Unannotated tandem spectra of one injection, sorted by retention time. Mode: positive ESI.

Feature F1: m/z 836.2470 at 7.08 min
high | 266.9974,281.0505,341.0178,342.0190,355.0697,356.0693,357.0692
mid | 73.0458,207.0346,208.0313,223.0563,223.0686,267.9996,282.0515,283.0485,343.0134,358.0666,371.1035,429.0744,429.0924,430.0910,431.0879

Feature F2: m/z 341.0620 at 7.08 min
high | 297.0755,298.0823,299.0864,301.0702
mid | 214.1010,269.0842,301.0554,323.0871,325.0681
low | 81.0734,256.0752,258.0810,270.0869,271.1032,272.0941,281.0803,286.0245,299.0503,303.0757,313.1107,324.0911,326.0829

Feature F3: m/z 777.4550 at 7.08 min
high | 341.1013,376.3093,377.3173
mid | 184.0758,250.1718,251.1717,281.0541,294.2341,297.0740,298.0794,309.0753,323.0863,341.0170,342.1068,355.0709,356.0715,357.0641,358.0685,371.0945,375.3076,376.3272,378.3232

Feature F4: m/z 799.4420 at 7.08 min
high | 423.1051,424.1100
mid | 184.0701,337.2733,425.1018,659.5966
low | 86.0977,210.1400,355.2213,381.1353,391.0821,391.1759,397.2836,423.6753,467.2971,539.3465,660.5998,661.5311,675.4117,709.3984,780.4437,782.4591

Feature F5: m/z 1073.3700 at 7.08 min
high | 281.0504,341.0174,355.0691,356.0705
mid | 147.0669,221.0832,223.0632,266.9951,267.9999,282.0490,342.0127,343.0069,343.0212,357.0690,358.0681,371.1010,372.1016,415.0277,429.0894,430.0830,430.1044,431.0876

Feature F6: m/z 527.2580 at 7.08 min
high | 379.2833,401.2644
mid | 69.0721,148.9955,380.2917,381.2876,402.2683,467.2504,468.2638,487.3197
low | 90.0609,133.0894,149.9958,275.2362,283.1655,327.2073,401.3111,403.2538,419.2722,420.2708,441.2541,473.3128

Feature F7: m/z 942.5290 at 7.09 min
high | 154.0877,367.0829,376.3151,377.3187,395.0753
mid | 172.0962,226.1714,251.1747,293.2236,324.0645,366.0711,368.0827,375.3069,376.2950,378.3276,396.0782,435.0674,502.1542,520.1501,548.1613,566.1674
low | 453.0855

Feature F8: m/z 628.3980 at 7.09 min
high | 252.0835,628.3983
mid | 178.0600,251.0737,377.3214
low | 124.0019,151.0728,235.0624,236.0580,251.1805,252.1823,253.0868,253.1870,253.1997,293.2068,293.2289,356.1192,378.3244,392.3930,588.1365,589.1411,611.5883

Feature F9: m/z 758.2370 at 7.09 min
high | 281.0511,341.0173
mid | 147.0639,184.0732,207.0314,221.0835,222.0853,267.0010,282.0498,283.0515,326.9690,342.0167,343.0185,355.0681,415.0326,416.0377,417.0358,429.0878,430.0844,431.0887,503.1118,504.1031

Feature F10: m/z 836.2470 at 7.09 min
high | 281.0515,341.0183,342.0181,355.0701,356.0705,357.0689
mid | 73.0463,207.0351,208.0315,223.0634,266.9988,267.9966,282.0514,283.0489,343.0144,358.0646,371.0988,372.0996,373.1013,429.0869,430.0867,431.0836

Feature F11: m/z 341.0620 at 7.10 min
high | 297.0769,301.0767
mid | 253.1494,257.0789,269.0751,279.7027,298.0777,299.0959,300.2850,302.0760
low | 91.0560,185.0892,254.1721,258.1146,269.1495,277.1588,278.1664,301.0509,305.3026,309.0977,312.2000,325.0611

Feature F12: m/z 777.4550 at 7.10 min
high | 184.0778,328.1154,355.0718,356.0693,377.3217,432.0760
mid | 267.0027,281.0482,283.0390,341.0226,357.0669,372.1153,378.3229,386.1209,399.1311,400.1670,421.3033,422.3070,505.1126,738.4279,738.4539,775.5278

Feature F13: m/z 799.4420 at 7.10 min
high | 184.0745,423.1048,424.1570,659.6003
mid | 58.0633,146.0291,166.0524,197.0880,267.1429,293.2270,314.1383,363.8646,377.3174,378.3159,382.1520,424.8282,425.1134,659.5790,660.5957,699.4927,780.4411,799.4488

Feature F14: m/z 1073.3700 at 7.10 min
high | 281.0503,341.0177,355.0706,356.0704,429.0923
mid | 207.0287,221.0842,223.0653,266.9970,267.9975,282.0505,283.0464,342.0159,357.0568,357.0742,371.0992,415.0350,430.0895,431.0825
low | 73.0477,326.9652,343.0230

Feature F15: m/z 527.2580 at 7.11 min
high | 379.2825,401.2658
mid | 148.9965,380.2862,402.2707,467.2542,468.2554,471.2998,487.3191
low | 149.0062,263.2374,265.0516,380.3023,381.2918,401.4732,403.2740,419.2781,487.3690,487.9028,488.3074,488.3329,509.0527

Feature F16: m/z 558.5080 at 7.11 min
high | 276.2679,277.2678,294.2811,517.4024,521.3721
mid | 95.0913,121.0996,211.1057,247.2422,259.2433,279.2303,282.2781,306.2733,337.1706,360.3363,451.3620,516.3978,519.3455,521.3480,528.3522,543.4842,558.5128

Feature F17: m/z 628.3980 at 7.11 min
high | 628.3979
mid | 178.0659,235.0578,251.0761,252.0827,293.2291,377.3223,378.3272,610.5750,611.5846
low | 150.0665,151.0743,177.0608,235.1980,252.1031,253.0793,253.1214,349.2415,588.1543,590.1863,595.4573,613.4904

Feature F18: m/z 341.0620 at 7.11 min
high | 301.0761
mid | 69.0716,141.1464,212.0843,225.1376,247.0482,269.0775,277.1548,279.1725,280.1767,281.0495,297.0677,299.0885,300.1541,302.0714,302.0845,311.2028,315.2533,323.2057,325.0544
low | 259.1559,283.2640

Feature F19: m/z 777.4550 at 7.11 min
high | 184.0743,301.1403,328.0971,328.1176,343.0180,355.0669,356.0635,356.0784,357.0630,377.3123,377.3268,402.1526,483.3967
mid | 209.0301,266.2057,300.1277,358.0651,378.3268,401.1431,451.3236,542.5575,738.4061

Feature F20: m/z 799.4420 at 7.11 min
high | 184.0740,377.3231,392.0863,424.1564,425.1506,659.5871
mid | 266.9954,279.0922,335.2181,337.0692,338.1553,378.3307,402.1944,405.2433,439.2668,509.3964,601.4109,616.3799,697.4655,766.4637,766.5734,781.5128

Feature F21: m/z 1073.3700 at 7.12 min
high | 266.9973,281.0514,341.0196,355.0692
mid | 207.0293,282.0518,342.0186,356.0688,357.0666,371.1033,415.0449,429.0873,430.0943,431.0840
low | 73.0475,147.0679,342.0037,343.0198,358.0656,372.0981,373.0983,445.1201

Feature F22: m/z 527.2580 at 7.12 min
high | 379.2827,401.2657
mid | 89.0602,148.9951,380.2859,402.2667,419.2674,467.2497,471.2959,487.3152
low | 133.0890,239.1568,245.2320,380.3273,425.2808,467.2322,468.2566,471.2804,471.3155,473.3237,488.3196,508.4623

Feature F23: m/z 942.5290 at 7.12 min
high | 154.0856,367.0817,377.3194,395.0772,548.1530
mid | 155.0941,200.1603,243.2109,250.1744,251.1825,252.1783,297.2544,341.1113,368.0895,375.3103,376.3156,378.3118,378.3318,396.0794,467.3316,566.1541,924.6661

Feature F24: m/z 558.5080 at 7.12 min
high | 276.2664,521.3571
mid | 124.1088,265.2225,275.1773,277.2764,278.2704,282.2819,302.2341,357.2582,368.1954,433.1919,440.3567,445.2464,457.2914,461.3468,483.2665,515.3475,516.3796,528.3723,540.4485,542.4502

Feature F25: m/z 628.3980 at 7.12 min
high | 628.3964
mid | 69.0720,136.0626,137.0655,165.1624,177.1089,178.0567,236.0816,251.0748,251.1820,252.0744,252.0916,293.2265,377.3256,439.3926,593.5625,610.5772,611.5803
low | 89.0642,235.0565,349.2420,551.3692

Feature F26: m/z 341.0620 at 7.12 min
high | 301.0754
mid | 185.0999,236.0814,298.0874,302.0755,311.1977
low | 119.0614,130.1565,137.0552,151.0385,168.9736,253.0885,253.1572,262.1341,279.1726,280.1412,280.1935,288.1154,301.1829,303.0827,309.2264,324.0886

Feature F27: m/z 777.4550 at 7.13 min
high | 293.2240,355.0707,357.0658,400.1308,402.1472
mid | 144.0925,215.0413,221.0818,282.0580,328.1327,344.0933,374.1608,377.3147,391.2911,496.2918,505.1100,532.4232,574.5034,577.3443,600.5699,666.3394,730.4477

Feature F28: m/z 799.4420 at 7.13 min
high | 184.0756,185.0701,355.0613,377.3282,423.0997,424.1455,424.1716,489.0687,659.5786
mid | 245.0394,251.1801,285.2498,355.0742,356.0797,362.1482,392.0829,425.1504,500.4014,613.3939,668.4116,759.4523,768.8294

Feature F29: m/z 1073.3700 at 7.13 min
high | 281.0512,341.0204,355.0701,356.0706,429.0879
mid | 73.0482,207.0333,223.0635,266.9972,282.0514,342.0222,343.0122,357.0694,371.1014,430.0843,431.0942
low | 147.0653,221.0798,221.0900,372.1066,415.0355,503.1105

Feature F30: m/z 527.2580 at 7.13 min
high | 379.2798,401.2656,467.2488
mid | 89.0625,133.0904,148.9991,283.1732,327.2084,380.2938,402.2709,404.1964,468.2554,471.2894,485.3512
low | 403.2524,419.2746,420.2809,427.8165,467.2790,487.3237,509.5085,511.2837

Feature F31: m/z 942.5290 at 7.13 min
high | 211.0095,275.2062,277.2127,333.2440,341.1130,367.0751,367.3019,368.0865,377.3152,395.0726,420.0760,435.0643,535.3322,536.1080,569.2155,638.4104,746.5713,751.3920,821.5743,923.6495,923.6777,924.6575

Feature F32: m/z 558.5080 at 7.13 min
high | 121.0965,133.0975,152.0763,270.9088,276.2659,282.2895,301.2115,305.2782,321.2720,346.2193,350.2518,378.3110,379.1191,435.2524,437.2343,501.3697,512.4056,519.3413,521.3585,530.3616,531.0278,543.3063

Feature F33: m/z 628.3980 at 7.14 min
high | 282.2802,293.2260,311.2962,377.3159,610.5758,628.3998
mid | 125.1357,136.0606,150.0701,151.1167,154.1338,178.0616,248.2023,300.2996,311.1135,326.1910,349.2364,350.2433,378.3306,399.2027,475.2646,598.3741

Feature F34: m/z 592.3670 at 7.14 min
high | 377.3212,378.3242
mid | 216.0636,251.1806,252.1827,253.1936,293.2270
low | 125.1338,183.1196,199.0358,217.0673,294.2292,307.2444,379.3275

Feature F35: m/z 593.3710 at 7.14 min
high | 216.0645,377.3205,378.3234
mid | 251.1804,252.1863,253.1952,293.2260,294.2295
low | 157.1011,183.1177,217.0671,237.1631,254.1999,279.2101,283.2427,307.2380,379.3238,379.3404

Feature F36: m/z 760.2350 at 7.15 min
high | 281.0528,282.0500,283.0490,341.0209,342.0155
mid | 147.0639,184.0721,207.0313,221.0852,222.0868,284.0486,343.0237,355.0697,356.0702,357.0702,415.0405,416.0360,417.0329,430.0906,431.0917,504.1082,505.1051

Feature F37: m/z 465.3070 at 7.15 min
high | 427.3581
mid | 201.1276,211.1068,245.1334,247.2178,261.1183,275.0938,283.1709,289.3550,309.2142,364.1396,365.2774,391.0866,410.3173,411.3096,425.3414,427.2478,427.3398,434.3011,435.3242,437.3251,442.3672

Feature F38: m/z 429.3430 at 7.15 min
high | 393.3499,411.3616
mid | 95.0894,133.1059,147.1190,159.1107,163.1162,171.1172,175.1109,185.1325,199.1475,229.1630,239.1822,253.1914,271.2048,295.2419,341.0110,391.0812,391.3112,394.3493,410.3518,412.3673

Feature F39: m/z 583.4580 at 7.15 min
high | 193.0507,283.0635,301.2103,304.2640,306.2800,324.2902,371.2379,396.1956,566.5710
mid | 147.0787,177.1144,244.1335,302.2986,312.1918,464.0938,477.0150,484.2737,533.3979,541.5031,552.4686,564.5007,568.3722

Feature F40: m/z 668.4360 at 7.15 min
high | 134.0156,209.1373,282.2822,292.0797,295.0781,300.2940,301.2997,333.2061,377.3147,378.3341,389.2296,405.3043,453.3126,480.4159,511.3525,532.4066,610.2788,611.4652,650.4099,668.4324
mid | 283.2743,628.3713

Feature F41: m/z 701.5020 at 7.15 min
high | 361.2323,363.2528,682.4636,701.4987
mid | 120.0845,133.0855,177.1139,184.0744,223.0934,237.1590,346.1791,362.2436,364.2512,365.2509,378.3253,613.4070,659.4079,683.4641
low | 253.1924,426.3215,528.3724,684.4548

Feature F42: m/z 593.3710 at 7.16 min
high | 377.3202,378.3228
mid | 216.0614,251.1801,252.1880,253.1873,253.2000,293.2259,379.3240,593.3781
low | 125.1319,183.1194,197.1326,217.0664,279.2094,283.2422,294.2285,297.2562,307.2424

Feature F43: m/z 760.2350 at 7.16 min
high | 281.0513,282.0521,283.0497,341.0162,342.0183
mid | 147.0663,184.0714,207.0325,221.0851,222.0847,343.0160,355.0699,356.0718,357.0694,376.3138,377.3227,415.0367,416.0343,429.0847,430.0901,431.0880,503.1062

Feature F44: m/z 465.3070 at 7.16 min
high | 391.0786
mid | 149.0909,155.1431,270.1952,296.2423,311.1934,324.0489,392.0716,392.0915,393.0884,394.0933,423.1038,423.3310,427.2557,427.3553,434.2977
low | 140.0719,348.1023,362.0691,373.2853,410.9129,433.3045

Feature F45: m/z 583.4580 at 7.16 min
high | 264.2678,274.2488,283.1713,303.2218,367.3289,372.2334,373.2256,385.2469,479.3551,499.2960,500.3006,541.3315,564.4939,565.5002,566.5247,566.5515,567.5535,568.3700
mid | 133.0901,151.0765,153.0911,371.2242

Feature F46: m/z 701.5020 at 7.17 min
high | 682.4654,683.4696
mid | 184.0727,231.1372,292.0894,345.1852,346.1892,361.2288,361.2471,362.2307,363.2515,364.2463,377.3188,378.3340,392.2072,503.3107,558.3375,569.3844,613.3857,613.4199,659.3800,661.4462

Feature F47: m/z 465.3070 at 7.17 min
high | 391.0713,391.0861,392.0800
mid | 200.1262,393.0841,423.3349,427.2492,450.3297
low | 107.0901,133.0849,170.1206,239.1514,245.1995,314.2167,367.2139,402.2976,403.3018,408.1689,410.1319,421.3655,425.3508,440.2206

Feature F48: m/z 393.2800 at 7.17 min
high | 197.1340,211.1507,213.1262,227.1407,249.1663,251.1701,251.1815,252.1723,253.1584,268.1823,269.1855,309.2225,323.2428,375.2965,375.3113,376.3094,377.2996
mid | 109.1036,187.1467,212.1506,235.1445,249.1539

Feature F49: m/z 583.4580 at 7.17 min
high | 133.1081,227.1724,367.0938,389.0664,413.0872,473.3161,514.2161,528.3290,541.3455,564.4887,564.5087,565.4995,566.5488
mid | 136.0450,237.1257,303.2360,306.2509,427.3203,428.0684,429.2500,460.2579,498.2942

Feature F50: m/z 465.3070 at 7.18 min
high | 391.0818,392.0847
mid | 392.0567,393.0877,423.3150,427.2467
low | 81.0732,109.0645,133.0848,147.0774,158.1054,191.0965,263.1503,284.1785,342.2213,343.2557,405.3046,408.3153,424.1059,424.1763,427.2668,465.3058

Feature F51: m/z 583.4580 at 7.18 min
high | 177.1145,250.0968,251.1894,274.2503,301.2134,303.2307,306.2828,357.2053,365.1582,371.2274,462.2622,485.3783,499.2840,529.4799,541.3757,542.4882,546.5186,564.4828,564.5019,566.5519,567.5493
mid | 543.2954

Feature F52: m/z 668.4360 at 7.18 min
high | 251.1768,282.2805,292.0833,300.2915,333.2116,377.3160,627.3815,628.3949
mid | 89.0565,277.1389,292.1230,333.1953,333.2281,385.3398,481.2876,608.3083,611.4688,628.4259,629.3588,639.4803,651.6602,668.4296

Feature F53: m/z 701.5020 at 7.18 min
high | 184.0705,682.4413,682.4752,701.5060
mid | 124.9993,130.0612,254.1920,325.1079,345.1919,378.3212,564.4088,585.3561,613.4079,614.4030,637.4209,646.8071,650.9470,659.4171,661.3320,681.4506,683.4633,699.5277

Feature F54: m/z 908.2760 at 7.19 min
high | 281.0509,341.0175,355.0703
mid | 73.0470,267.0003,342.0129,342.0266,356.0713,357.0703,371.0988,429.0896,430.0939,431.0846
low | 207.0321,208.0254,223.0641,268.0055,282.0503,343.0208,357.0454,358.0682,372.0972

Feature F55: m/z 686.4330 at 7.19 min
high | 136.0620,310.1141,377.3204,378.3239
mid | 175.0570,251.1761,252.1875,253.1891,293.2269,311.1113,686.4261
low | 133.0857,183.1152,276.1186,293.2416,307.2414,309.1001,311.1322,312.1121,380.3269,382.8128,393.2881

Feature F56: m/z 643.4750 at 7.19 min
high | 643.4733
low | 121.0992,248.0933,249.0739,357.0604,377.3101,451.7985,561.4393,602.3404,606.1558

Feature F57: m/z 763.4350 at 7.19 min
high | 283.0496,341.0984,376.3121,377.3171
mid | 207.0343,222.0869,223.0869,251.1781,281.0522,282.0495,284.0458,297.0717,343.0128,345.0087,355.0728,357.0612,358.0701,378.3234,608.3668,722.4398,723.4323,745.4158

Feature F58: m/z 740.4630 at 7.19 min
high | 364.1339,377.3173
mid | 119.0835,251.0889,251.1804,365.1394,366.1420,378.3266,601.5191
low | 109.1042,251.0487,253.1838,277.0728,281.0538,290.1006,293.2244,326.0053,335.1365,344.1508,378.3897,513.1594,599.5102

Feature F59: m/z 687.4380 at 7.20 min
high | 136.0629,310.1154,377.3202,378.3207
mid | 109.1040,175.0609,213.1219,249.0989,251.1778,253.1914,264.2850,283.2388,293.2270,308.2548,311.1172,312.1115,349.2348,533.3574,601.4073,639.4921,640.4557
low | 161.1355

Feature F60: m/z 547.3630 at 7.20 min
high | 259.2384,276.2690,292.2688,377.3182,379.2825,404.2571,421.2386,422.2421,476.2907
mid | 105.0761,154.0881,249.1175,272.2574,274.2609,277.2646,293.2249,378.3554,421.2585,423.2576,507.3513,530.4805,531.5172

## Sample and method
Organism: Lecanicillium psalliotae
MS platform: Xevo TQ MS
Study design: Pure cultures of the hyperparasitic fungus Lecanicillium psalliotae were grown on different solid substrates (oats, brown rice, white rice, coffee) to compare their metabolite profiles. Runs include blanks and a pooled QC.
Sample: medium: brown rice; strain: H35
Study: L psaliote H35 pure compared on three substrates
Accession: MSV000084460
